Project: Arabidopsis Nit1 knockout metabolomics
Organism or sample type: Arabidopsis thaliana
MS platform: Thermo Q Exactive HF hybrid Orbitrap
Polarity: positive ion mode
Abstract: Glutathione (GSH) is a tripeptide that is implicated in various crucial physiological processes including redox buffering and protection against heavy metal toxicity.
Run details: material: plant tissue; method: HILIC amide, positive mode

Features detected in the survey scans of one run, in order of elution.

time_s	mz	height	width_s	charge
258	144.9823	6.0e6	17	-
259	131.0493	8.2e6	8	1
259	103.0543	2.7e6	5	1
259	780.5540	1.9e6	5	-
259	339.1766	1.1e6	9	-
260	89.0598	1.7e6	3	-
261	161.0598	7.1e6	9	1
261	540.2446	6.6e6	8	1
261	404.2283	5.8e6	8	1
261	411.1056	5.2e6	7	1
261	395.1317	5.1e6	7	1
261	211.0968	5.1e6	7	1
261	291.1740	3.7e6	7	1
261	566.1874	3.4e6	5	1
261	180.0868	2.9e6	9	1
261	756.5542	2.7e6	3	1
261	133.0649	2.6e6	6	1
261	291.2360	2.4e6	7	1
261	219.1018	2.4e6	10	1
261	104.1071	2.3e6	10	-
261	758.5695	2.2e6	5	1
261	319.1290	1.8e6	7	-
261	321.1449	1.7e6	7	1
261	778.5387	1.4e6	3	1
261	316.0667	1.4e6	15	-
261	409.1837	1.2e6	6	-
261	323.2584	1.1e6	10	1
261	369.1912	1.1e6	5	1
261	282.1550	1.1e6	9	-
261	570.2551	9.8e5	7	1
264	88.0758	3.6e6	4	-
264	318.1551	2.3e6	13	-
264	118.0652	2.0e6	3	-
264	508.2042	1.3e6	5	1
265	311.0740	2.0e6	11	1
265	273.0947	1.4e6	9	-
267	137.0590	1.5e6	7	1
268	538.2290	2.2e6	6	1
269	286.1288	2.0e6	11	1
269	144.0657	4.2e6	2	-
271	88.0758	3.5e6	9	-
271	74.0965	1.5e6	7	-
271	144.0657	6.3e6	4	1
271	126.0551	2.5e6	5	1
271	257.1135	1.6e6	8	-
271	111.0554	1.0e6	67	-
272	130.0500	3.9e6	3	1
272	130.1592	3.3e6	51	1
272	194.1542	1.3e6	186	-
272	289.1262	1.2e6	10	1
272	92.0370	1.1e6	5	-
272	343.1756	1.6e6	5	1
273	118.0652	2.0e6	8	-
274	166.0725	2.0e6	8	1
275	96.0445	1.1e6	6	-
276	150.0776	1.3e6	8	1
277	279.1078	2.1e6	8	-
277	280.1394	2.0e6	8	1
277	295.1214	1.2e6	14	1
277	181.0531	1.0e6	5	-
277	221.1209	9.5e5	5	-
277	267.1441	7.6e6	6	1
277	284.1706	6.7e6	5	1
277	144.9823	4.8e6	15	-
277	218.1033	3.4e6	9	-
277	162.0551	2.4e6	5	-
277	87.0806	2.3e6	6	-
277	379.0962	2.1e6	3	1
277	361.1973	1.9e6	10	1
277	230.1391	1.7e6	18	1
277	233.0593	1.6e6	5	1
277	117.0547	1.6e6	8	-
277	294.1186	1.4e6	6	-
277	378.1765	1.3e6	11	-
278	210.0611	3.5e6	4	1
279	180.0868	1.1e6	7	-
280	118.0652	2.1e6	14	-
280	197.0810	1.1e6	6	-
280	404.1918	4.3e6	5	1
280	99.0441	4.2e6	3	1
280	138.1278	3.9e6	8	-
280	237.0971	2.4e6	9	1
280	145.0496	2.0e6	10	-
280	85.0285	1.4e6	6	-
280	163.0602	1.3e6	6	-
281	478.1238	2.9e6	9	1
281	278.1237	2.8e6	9	1
281	503.3218	1.7e6	4	1
282	130.0500	4.1e6	10	-
282	117.1076	1.2e6	3	-
282	102.1279	6.2e6	29	-
282	219.1017	1.4e6	9	1
282	116.0791	1.3e6	5	-
283	118.0820	5.7e6	5	-
283	540.2444	3.4e6	8	1
283	186.1490	1.2e6	5	-
283	353.1748	1.1e6	5	-
283	348.2022	2.3e6	7	1
283	377.1750	2.2e6	4	-
283	464.2798	1.3e6	4	1
